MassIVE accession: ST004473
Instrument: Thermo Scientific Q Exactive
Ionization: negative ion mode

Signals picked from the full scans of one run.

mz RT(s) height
474.940 1072 3.1e5
181.087 1072 2.3e5
630.903 1072 2.1e5
542.968 1072 2.0e5
263.147 1072 1.9e5
276.950 1072 1.1e6
222.916 1072 7.8e5
180.038 1072 5.0e5
304.858 1072 4.5e5
223.151 1072 3.2e5
225.995 1072 2.7e5
156.005 1072 2.5e5
642.919 1072 2.1e5
576.973 1072 2.0e5
140.009 1072 2.0e5
197.049 1073 5.9e5
159.965 1073 3.1e5
183.014 1073 2.6e5
265.075 1073 2.6e5
221.031 1073 2.4e5
264.953 1073 2.2e5
424.983 1073 2.0e5
384.951 1073 8.4e5
396.909 1073 3.3e5
532.925 1073 2.8e5
494.970 1073 2.3e5
400.925 1073 2.0e5
365.965 1073 1.9e5
526.917 1073 1.9e5
368.977 1073 1.3e6
158.970 1073 6.1e5
166.984 1073 4.5e5
329.988 1073 3.9e5
227.005 1073 3.4e5
450.923 1073 3.3e5
402.917 1073 2.6e5
143.071 1073 2.6e5
468.946 1073 2.5e5
428.941 1073 1.8e5
298.932 1074 1.5e6
